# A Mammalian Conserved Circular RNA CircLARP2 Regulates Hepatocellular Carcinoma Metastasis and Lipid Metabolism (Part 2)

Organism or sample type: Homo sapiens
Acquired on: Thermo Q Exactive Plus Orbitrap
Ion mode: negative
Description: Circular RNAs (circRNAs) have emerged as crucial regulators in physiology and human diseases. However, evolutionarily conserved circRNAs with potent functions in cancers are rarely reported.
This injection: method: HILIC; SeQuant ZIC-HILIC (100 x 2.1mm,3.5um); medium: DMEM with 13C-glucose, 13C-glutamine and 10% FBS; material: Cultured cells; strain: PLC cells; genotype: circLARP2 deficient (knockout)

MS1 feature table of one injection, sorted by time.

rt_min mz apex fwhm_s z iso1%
6.28 647.386 1.8e5 2 - -
6.28 341.142 1.7e5 2 - -
6.28 654.308 1.4e5 2 - -
6.29 578.396 9.0e5 3 - -
6.29 636.350 6.7e5 3 1 35
6.29 576.389 6.1e5 3 - -
6.29 577.392 5.7e5 2 - -
6.29 639.360 5.0e5 3 1 26
6.29 587.426 3.9e5 2 - -
6.29 398.234 2.8e5 2 - -
6.29 707.347 2.2e5 2 1 42
6.29 638.357 2.1e5 3 - -
6.29 648.390 2.1e5 3 - -
6.29 650.397 2.0e5 2 - -
6.29 508.341 1.8e5 3 - -
6.29 511.351 1.5e5 2 - -
6.29 772.325 1.5e5 3 1 42
6.31 388.307 2.1e5 2 - -
6.31 433.332 1.4e5 3 - -
6.32 481.332 1.7e5 2 - -
6.32 455.211 1.4e5 3 - -
6.32 480.346 3.1e5 2 1 28
6.32 313.221 2.6e5 2 - -
6.32 458.221 1.7e5 3 - -
6.32 512.879 1.5e5 4 - -
6.33 221.155 3.3e5 2 - -
6.33 736.829 2.1e5 4 - -
6.34 337.205 5.4e5 10 1 17
6.34 599.395 4.8e5 2 1 29
6.34 597.388 4.2e5 3 1 53
6.34 594.378 3.8e5 3 1 34
6.34 596.384 2.6e5 3 - -
6.34 887.557 1.9e5 6 - -
6.34 895.585 1.5e5 6 - -
6.34 509.288 1.4e5 10 - -
6.35 396.218 5.6e5 2 1 26
6.36 556.324 1.7e5 3 - -
6.36 397.236 4.3e5 2 1 21
6.36 563.347 2.6e5 3 1 58
6.36 465.223 1.8e5 2 - -
6.36 538.268 1.8e5 3 1 28
6.36 565.354 1.8e5 3 - -
6.36 629.328 1.4e5 3 - -
6.37 551.307 7.1e5 3 1 46
6.37 489.340 6.9e5 3 - -
6.37 752.259 3.2e5 3 - -
6.37 558.330 3.2e5 2 - -
6.37 559.334 2.5e5 3 - -
6.37 283.264 1.9e5 3 - -
6.37 621.301 1.8e5 3 1 56
6.37 583.245 1.8e5 2 - -
6.37 687.283 1.6e5 3 1 48
6.37 631.335 1.4e5 3 1 58
6.37 580.235 5.5e5 3 1 46
6.37 684.272 5.4e5 3 1 27
6.37 499.373 4.9e5 3 1 16
6.37 553.314 4.0e5 3 1 47
6.37 560.337 3.6e5 2 - -
6.37 619.294 3.1e5 3 1 47
6.37 561.341 2.7e5 3 - -
6.37 557.327 1.6e5 3 - -
6.37 555.320 1.3e5 2 - -
6.38 634.243 2.2e5 2 - -
6.38 820.247 1.5e5 3 - -
6.38 562.344 2.5e5 3 - -
6.39 367.158 1.9e5 2 - -
6.41 242.176 1.6e5 3 - -
6.41 299.259 3.7e5 2 - -
6.42 305.249 4.5e5 3 1 24
6.42 309.293 1.9e5 2 - -
6.42 307.286 1.5e5 2 - -
6.42 311.299 2.1e5 2 - -
6.43 506.325 5.2e5 3 1 33
6.43 511.342 3.1e5 2 - -
6.43 509.335 2.4e5 3 1 54
6.43 508.332 2.2e5 3 - -
6.43 899.598 1.5e5 6 - -
6.43 313.306 1.5e5 2 - -
6.44 420.853 1.4e5 17 - -
6.44 129.976 3.1e5 18 - -
6.44 104.954 2.6e5 24 - -
6.45 223.841 3.6e5 24 - -
6.45 590.825 1.8e5 11 - -
6.45 528.840 1.6e5 17 - -
6.45 313.909 2.9e5 19 - -
6.45 634.888 1.6e5 15 - -
6.45 250.965 1.5e5 18 - -
6.46 598.853 2.2e5 17 - -
6.46 408.191 1.3e5 13 - -
6.47 119.907 2.2e5 25 - -
6.47 889.565 1.7e5 6 - -
6.48 460.853 1.7e5 17 - -
6.49 353.927 1.4e5 28 - -
6.49 102.957 5.9e5 20 - -
6.49 442.894 5.7e5 17 - -
6.49 308.916 3.7e5 17 - -
6.50 407.187 5.5e5 18 - -
6.50 384.862 2.2e5 17 - -
6.50 456.240 1.5e5 10 - -
6.50 544.821 1.4e5 12 - -
6.51 861.550 1.3e5 3 1 46
6.51 310.914 1.5e5 16 - -
6.51 296.890 1.9e5 16 - -
6.51 488.840 1.5e5 17 - -
6.52 215.922 2.6e5 18 - -
6.52 324.878 2.4e5 17 - -
6.52 285.877 4.2e5 18 - -
6.52 478.847 1.9e5 16 - -
6.52 484.832 1.6e5 15 - -
6.52 658.812 1.6e5 15 - -
6.52 485.348 1.3e5 2 - -
6.53 538.869 5.8e5 17 - -
6.53 668.841 3.9e5 17 1 16
6.53 240.929 3.4e5 42 - -
6.53 646.857 2.9e5 16 - -
6.53 454.850 1.7e5 16 - -
6.53 596.828 1.4e5 15 - -
6.53 543.162 1.3e5 10 - -
6.53 226.963 8.1e5 49 - -
6.53 266.919 7.0e5 18 - -
6.53 470.881 6.5e5 17 1 20
6.53 170.944 2.9e5 18 - -
6.53 534.861 2.4e5 17 - -
6.53 385.939 2.3e5 17 - -
6.53 566.900 2.0e5 16 - -
6.53 618.812 1.6e5 17 - -
6.53 183.856 1.6e5 22 - -
6.53 782.832 1.5e5 9 - -
6.53 265.950 1.4e5 17 - -
6.54 199.931 2.8e5 18 - -
6.54 475.175 2.1e5 13 - -
6.55 674.844 2.9e5 17 - -
6.55 282.883 2.0e5 18 - -
6.55 168.921 1.7e5 18 - -
6.55 600.315 3.2e5 14 - -
6.55 898.595 2.1e5 1 - -
6.55 243.953 1.5e5 10 - -
6.57 444.891 1.8e5 18 - -
6.57 724.873 4.6e5 16 - -
6.57 430.925 3.8e5 18 - -
6.57 555.377 2.8e5 2 1 24
6.57 410.860 2.6e5 18 - -
6.57 602.849 2.4e5 16 - -
6.57 403.895 1.6e5 17 - -
6.57 580.867 1.5e5 15 - -
6.57 688.342 1.5e5 3 - -
6.58 620.355 2.9e5 3 1 43
6.58 498.913 2.8e5 17 - -
6.58 714.845 2.2e5 15 - -
6.58 897.591 1.9e5 7 - -
6.58 333.938 1.7e5 17 - -
6.58 885.551 4.5e5 32 1 52
6.58 888.561 3.7e5 6 - -
6.58 185.911 2.0e5 19 - -
6.58 597.305 1.9e5 15 - -
6.58 902.608 1.7e5 2 1 41
6.58 891.572 1.5e5 4 - -
6.59 373.236 1.9e5 3 - -
6.61 578.870 4.1e5 17 - -
6.61 397.894 2.2e5 4 - -
6.61 158.978 1.8e5 3 - -
6.61 606.856 4.1e5 17 - -
6.61 792.861 3.0e5 16 - -
6.61 453.926 2.4e5 17 - -
6.61 804.817 1.8e5 16 - -
6.61 550.825 1.7e5 17 - -
6.62 374.906 6.1e5 18 1 6
6.62 510.882 5.0e5 18 1 9
6.62 392.865 2.6e5 18 - -
6.62 102.957 5.7e5 5 - -
6.64 656.885 8.0e5 16 1 14
6.64 331.264 7.8e5 2 1 24
6.64 362.938 4.0e5 18 - -
6.64 736.829 2.6e5 16 - -
6.64 294.950 2.3e5 18 - -
6.64 742.832 1.8e5 15 - -
6.64 860.848 1.7e5 4 - -
6.64 335.907 1.7e5 16 - -
6.64 449.219 1.7e5 9 - -
6.65 333.271 1.6e5 2 - -
6.65 365.252 1.6e5 2 - -
6.66 408.273 1.6e5 2 - -
6.66 340.285 7.4e5 2 1 27
6.66 350.319 3.0e5 2 - -
6.66 342.292 2.9e5 2 - -
6.66 352.326 2.8e5 2 - -
6.66 890.569 1.9e5 2 - -
6.66 354.333 1.7e5 2 - -
6.66 348.312 1.4e5 2 - -
6.67 483.378 2.1e5 3 - -
6.67 537.319 1.9e5 2 - -
6.67 736.264 1.8e5 2 - -
6.67 378.276 1.6e5 12 - -
6.68 603.300 1.7e5 2 - -
6.68 469.331 8.1e5 3 1 27
6.68 477.358 6.5e5 3 1 38
6.68 600.290 6.3e5 2 1 29
6.68 481.371 4.1e5 3 1 15
6.68 535.312 3.8e5 3 1 30
6.68 564.240 3.3e5 2 1 37
6.68 668.277 3.0e5 2 1 41
6.68 473.345 2.1e5 3 - -
6.69 479.364 6.3e5 3 1 26
6.69 475.351 4.2e5 2 1 49
6.69 499.364 3.3e5 3 1 36
6.69 303.200 2.9e5 13 - -
6.69 474.348 1.9e5 3 - -
6.69 384.352 1.6e5 2 - -
6.70 372.312 5.8e5 2 1 24
6.70 382.345 1.5e5 3 - -
6.70 126.930 1.4e5 3 - -
6.70 469.150 1.4e5 4 - -
6.70 391.208 9.1e5 3 1 19
6.70 363.185 8.4e5 2 1 12
6.70 459.195 7.3e5 3 1 24
6.70 403.163 7.1e5 4 1 22
6.70 267.273 6.3e5 2 1 12
6.70 527.183 6.0e5 4 - -
6.70 400.155 5.6e5 2 - -
6.70 594.396 4.9e5 2 1 36
6.70 374.132 4.7e5 2 1 32
6.70 369.205 4.0e5 2 - -
6.70 113.926 3.5e5 5 - -
6.70 401.163 2.6e5 3 1 24
6.70 195.033 2.2e5 3 - -
6.70 559.400 2.2e5 2 - -
6.70 335.261 2.2e5 3 - -
6.70 197.049 2.1e5 3 - -
6.70 604.429 2.0e5 2 1 34
6.70 613.398 2.0e5 3 1 42
6.70 362.283 2.0e5 2 - -
6.70 571.439 2.0e5 2 - -
6.70 412.196 1.9e5 2 - -
6.70 159.939 1.8e5 2 - -
6.70 331.247 1.8e5 3 - -
6.70 442.166 1.8e5 3 1 40
6.70 403.248 1.8e5 2 - -
6.70 621.426 1.6e5 1 - -
6.70 399.234 1.5e5 2 - -
6.70 602.423 1.5e5 2 1 35
6.70 620.424 1.5e5 2 - -
6.70 606.436 1.4e5 2 - -
6.70 565.420 1.3e5 3 - -
6.71 160.935 7.3e5 2 - -
6.71 263.260 5.9e5 2 1 23
6.71 117.919 5.6e5 6 - -
6.71 156.981 4.3e5 6 - -
6.71 132.923 3.9e5 4 - -
6.71 469.229 1.5e5 2 - -
6.71 265.266 7.7e5 3 1 18
6.71 557.393 4.5e5 3 1 23
6.71 361.178 4.2e5 2 1 38
6.71 554.382 4.0e5 3 1 31
6.71 610.391 3.7e5 2 1 47
6.71 269.280 3.7e5 3 - -
6.71 261.253 3.2e5 3 1 28
6.71 333.254 2.9e5 3 - -
6.71 353.164 2.8e5 2 1 15
6.71 622.430 2.3e5 1 1 65
6.71 569.433 2.1e5 3 1 39
6.71 364.186 2.0e5 2 - -
6.71 567.426 1.9e5 2 1 56
6.71 383.193 1.8e5 2 - -
6.71 381.187 1.6e5 2 - -
6.71 359.172 1.6e5 2 - -
6.71 354.150 1.5e5 2 - -
6.71 624.437 1.5e5 2 1 40
6.71 366.193 1.5e5 2 - -
6.71 509.091 1.4e5 2 - -
6.72 128.950 5.0e5 135 - -
6.72 401.241 1.9e5 3 - -
6.72 199.851 6.1e5 6 - -
6.72 150.889 1.5e5 2 - -
6.72 595.170 3.0e5 4 - -
6.73 384.161 3.6e5 4 1 27
6.73 471.151 2.8e5 4 - -
6.73 377.273 6.0e5 60 - -
6.73 299.259 4.5e5 3 1 25
6.73 201.859 3.6e5 42 - -
6.73 663.158 2.3e5 2 - -
6.73 539.139 2.2e5 5 1 25
6.73 230.869 2.1e5 30 - -
6.73 426.261 1.8e5 9 - -
6.73 198.864 1.6e5 33 - -
6.73 731.146 1.4e5 2 - -
6.74 266.919 4.6e5 3 1 10
6.74 194.924 3.8e5 3 - -
6.74 607.126 1.7e5 2 - -
6.74 242.943 1.5e5 3 - -
6.74 334.907 6.3e5 3 - -
6.74 402.894 6.2e5 3 1 13
6.74 588.898 5.7e5 2 1 17
6.74 260.916 4.6e5 3 - -
6.74 394.891 3.9e5 2 - -
6.74 470.881 3.3e5 2 - -
6.74 442.894 3.3e5 2 - -
6.74 510.882 3.0e5 2 - -
6.74 308.916 2.6e5 3 - -
6.74 430.925 2.0e5 3 - -
6.74 578.870 2.0e5 2 - -
6.74 376.903 1.6e5 2 - -
6.74 136.894 1.5e5 3 - -
6.74 324.878 1.4e5 3 - -
6.74 318.875 1.4e5 3 - -
6.75 328.904 8.4e5 2 - -
6.75 190.928 7.7e5 3 - -
6.75 330.899 3.2e5 3 - -
6.75 326.903 2.9e5 3 - -
6.75 102.933 2.3e5 2 - -
6.75 362.938 2.2e5 3 - -
6.75 656.886 2.0e5 2 - -
6.75 532.866 1.8e5 2 - -
6.75 386.862 1.7e5 2 - -
6.75 238.932 7.6e5 3 - -
6.75 306.919 6.9e5 3 - -
6.75 538.869 2.7e5 2 - -
6.75 170.944 2.1e5 3 - -
6.75 392.865 1.6e5 3 - -
6.76 374.906 3.6e5 3 - -
6.76 464.878 2.9e5 2 - -
6.76 342.873 2.4e5 3 - -
6.76 240.929 2.3e5 3 - -
6.76 258.916 2.1e5 3 - -
6.76 317.951 2.1e5 2 - -
6.76 262.912 2.1e5 2 - -
6.76 274.885 1.8e5 3 - -
6.76 410.860 1.5e5 3 - -
6.76 600.854 1.5e5 2 - -
6.76 525.380 2.8e5 3 1 33
6.76 757.161 1.4e5 1 - -
6.77 495.166 1.4e5 4 - -
6.79 117.919 4.1e5 1 - -
6.79 400.148 3.8e5 2 1 29
6.79 789.450 2.3e5 2 1 34
6.79 297.302 2.2e5 3 - -
6.79 429.179 8.3e5 4 1 28
6.79 289.275 5.3e5 2 1 30
6.79 646.427 3.5e5 2 1 49
6.79 427.179 3.3e5 3 1 31
6.79 721.462 2.3e5 2 1 54
6.80 423.327 8.7e5 2 1 29
6.80 293.289 8.7e5 3 1 16
6.80 291.282 8.7e5 2 1 15
6.80 295.295 6.5e5 2 1 11
6.80 426.171 5.2e5 3 - -
6.80 469.284 4.3e5 7 - -
6.80 662.423 4.1e5 2 - -
6.80 287.269 3.2e5 2 1 26
6.80 663.426 3.0e5 2 1 43
6.80 379.179 2.8e5 3 - -
6.80 653.474 2.8e5 2 1 38
6.80 468.182 2.0e5 3 - -
6.80 393.214 2.0e5 2 - -
6.80 513.310 1.9e5 3 - -
6.80 359.270 1.7e5 2 - -
6.80 136.892 1.6e5 3 - -
6.80 200.851 1.5e5 4 - -
6.80 475.182 1.5e5 3 - -
6.80 389.201 1.4e5 2 - -
6.80 585.487 1.4e5 3 - -
6.80 535.107 1.4e5 3 1 53
6.81 359.287 3.2e5 2 1 33
6.81 503.170 2.2e5 4 1 32
6.81 258.901 1.5e5 12 - -
6.81 435.182 1.3e5 3 - -
6.81 553.199 8.0e5 4 1 22
6.81 357.280 4.3e5 2 1 24
6.81 497.167 3.4e5 5 1 34
6.81 565.155 2.5e5 5 1 26
6.82 621.186 4.1e5 5 1 24
6.82 410.177 3.9e5 5 1 28
6.82 689.173 3.6e5 2 1 25
6.82 633.142 2.9e5 2 1 27
6.82 757.161 2.0e5 2 1 30
6.82 825.150 1.6e5 2 1 26
6.82 701.130 1.4e5 2 - -
6.85 447.333 3.9e5 2 1 28
6.85 550.825 1.4e5 11 - -
6.86 388.858 2.6e5 38 - -
6.86 384.862 1.6e5 10 - -
6.86 353.927 1.4e5 12 - -
6.86 482.837 3.0e5 11 1 20
6.86 102.933 2.9e5 39 - -
6.86 274.885 2.8e5 39 - -
6.86 242.943 1.9e5 32 - -
6.86 530.866 1.7e5 30 - -
6.88 403.306 5.9e5 2 1 26
6.88 457.226 3.4e5 2 1 42
6.88 864.561 2.4e5 5 - -
6.88 440.223 1.7e5 2 - -
6.88 146.923 8.0e5 40 - -
6.89 393.278 4.0e5 2 1 23
6.89 258.916 3.9e5 38 - -
6.89 194.924 7.0e5 39 - -
6.89 148.919 3.2e5 6 - -
6.90 114.934 5.7e5 7 - -
6.90 129.936 3.2e5 6 - -
6.90 136.894 2.5e5 38 - -
6.90 320.871 1.9e5 38 - -
6.90 173.926 1.9e5 7 - -
